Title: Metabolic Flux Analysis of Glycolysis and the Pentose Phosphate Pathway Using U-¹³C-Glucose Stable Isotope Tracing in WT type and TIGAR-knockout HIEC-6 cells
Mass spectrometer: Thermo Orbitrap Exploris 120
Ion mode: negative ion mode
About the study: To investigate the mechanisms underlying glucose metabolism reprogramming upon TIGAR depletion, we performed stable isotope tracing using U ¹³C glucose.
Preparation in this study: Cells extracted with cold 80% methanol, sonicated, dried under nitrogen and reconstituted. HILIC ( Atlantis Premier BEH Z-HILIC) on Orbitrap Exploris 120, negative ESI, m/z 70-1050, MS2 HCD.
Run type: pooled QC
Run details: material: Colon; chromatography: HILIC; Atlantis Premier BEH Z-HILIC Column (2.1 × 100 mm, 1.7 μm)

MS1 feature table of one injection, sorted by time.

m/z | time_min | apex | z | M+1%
353.3062 | 0.39 | 1.9e5 | - | -
312.2545 | 0.39 | 1.9e5 | - | -
240.2049 | 0.39 | 1.8e5 | - | -
770.5342 | 0.39 | 1.6e6 | 1 | 41
370.2785 | 0.39 | 1.4e6 | 1 | 25
184.9843 | 0.39 | 9.5e5 | - | -
788.5445 | 0.39 | 9.0e5 | 1 | 53
814.5604 | 0.39 | 7.6e5 | 1 | 43
149.0608 | 0.39 | 5.9e5 | - | -
193.0870 | 0.39 | 5.8e5 | - | -
768.5182 | 0.39 | 5.2e5 | 1 | 49
200.0120 | 0.39 | 4.5e5 | - | -
114.9493 | 0.39 | 3.3e5 | - | -
802.5599 | 0.39 | 3.1e5 | 1 | 66
158.0611 | 0.39 | 2.9e5 | - | -
607.0142 | 0.39 | 2.8e5 | - | -
776.5446 | 0.39 | 2.7e5 | - | -
155.0714 | 0.39 | 2.6e5 | - | -
786.5286 | 0.39 | 2.4e5 | - | -
209.1183 | 0.39 | 1.7e5 | - | -
356.2627 | 0.40 | 6.0e5 | 1 | 31
748.5280 | 0.40 | 4.6e5 | 1 | 59
720.5181 | 0.40 | 4.3e5 | - | -
794.5338 | 0.40 | 4.3e5 | 1 | 52
697.3915 | 0.40 | 4.1e5 | - | -
796.5492 | 0.40 | 3.1e5 | 1 | 44
481.1636 | 0.40 | 3.0e5 | - | -
340.2101 | 0.40 | 3.0e5 | - | -
355.1580 | 0.40 | 2.8e5 | - | -
299.3089 | 0.40 | 2.5e5 | - | -
474.2343 | 0.40 | 2.1e5 | - | -
361.2361 | 0.40 | 1.9e5 | - | -
556.2681 | 0.40 | 1.9e5 | - | -
165.0409 | 0.40 | 8.6e5 | - | -
309.2048 | 0.40 | 8.2e5 | 1 | 24
690.4504 | 0.40 | 7.3e5 | 1 | 45
201.0710 | 0.40 | 7.2e5 | - | -
185.1546 | 0.40 | 6.9e5 | - | -
357.1496 | 0.40 | 6.2e5 | - | -
838.5602 | 0.40 | 6.2e5 | - | -
152.0353 | 0.40 | 5.5e5 | - | -
865.5789 | 0.40 | 4.8e5 | - | -
746.5130 | 0.40 | 4.6e5 | 1 | 63
788.5232 | 0.40 | 4.3e5 | 1 | 50
422.3276 | 0.40 | 4.3e5 | - | -
804.5761 | 0.40 | 4.3e5 | 1 | 52
300.2051 | 0.40 | 3.7e5 | - | -
149.0096 | 0.40 | 3.6e5 | - | -
298.1296 | 0.40 | 3.2e5 | - | -
431.1946 | 0.40 | 3.1e5 | - | -
766.5389 | 0.40 | 2.8e5 | - | -
257.1394 | 0.40 | 2.5e5 | - | -
120.0316 | 0.40 | 2.2e5 | - | -
342.2471 | 0.41 | 1.7e6 | 1 | 21
365.1394 | 0.41 | 1.6e6 | 1 | 26
354.2472 | 0.41 | 1.0e6 | - | -
239.2017 | 0.41 | 1.0e6 | - | -
251.2017 | 0.41 | 9.0e5 | - | -
762.5289 | 0.41 | 6.7e5 | - | -
764.5443 | 0.41 | 4.6e5 | - | -
323.1688 | 0.41 | 3.4e5 | - | -
762.5079 | 0.41 | 2.9e5 | 1 | 66
720.4978 | 0.41 | 2.4e5 | - | -
767.5421 | 0.41 | 2.3e5 | - | -
238.0721 | 0.41 | 2.1e5 | - | -
237.1860 | 0.41 | 8.8e5 | 1 | 23
722.5340 | 0.41 | 8.2e5 | 1 | 39
764.5236 | 0.41 | 5.1e5 | 1 | 34
445.1867 | 0.41 | 4.1e5 | - | -
722.5129 | 0.41 | 3.7e5 | 1 | 63
293.2123 | 0.41 | 2.5e5 | - | -
505.4239 | 0.41 | 2.2e5 | - | -
141.9238 | 0.41 | 2.1e5 | - | -
321.2437 | 0.41 | 2.1e5 | - | -
453.2341 | 0.41 | 1.8e5 | - | -
135.0451 | 0.42 | 1.7e6 | 1 | 9
666.4505 | 0.42 | 1.6e6 | 1 | 43
249.1861 | 0.42 | 7.8e5 | - | -
283.1105 | 0.42 | 7.6e5 | - | -
299.0264 | 0.42 | 5.2e5 | - | -
299.1492 | 0.42 | 3.9e5 | - | -
664.4347 | 0.42 | 3.2e5 | 1 | 40
846.6158 | 0.42 | 2.8e5 | - | -
317.2123 | 0.42 | 2.3e5 | - | -
295.1892 | 0.42 | 2.0e5 | - | -
224.1737 | 0.42 | 1.8e5 | - | -
239.1289 | 0.42 | 1.6e6 | 1 | 13
299.2592 | 0.42 | 1.2e6 | 1 | 19
328.2314 | 0.42 | 1.1e6 | 1 | 18
295.2280 | 0.42 | 6.8e5 | - | -
150.0020 | 0.42 | 3.0e5 | - | -
112.0517 | 0.42 | 2.8e5 | - | -
343.2277 | 0.42 | 2.8e5 | - | -
247.1704 | 0.42 | 2.7e5 | - | -
277.1809 | 0.42 | 2.4e5 | - | -
345.2436 | 0.42 | 2.2e5 | - | -
151.0401 | 0.43 | 5.9e5 | - | -
144.0455 | 0.43 | 4.0e5 | - | -
197.0204 | 0.43 | 3.9e5 | - | -
319.2279 | 0.43 | 3.1e5 | - | -
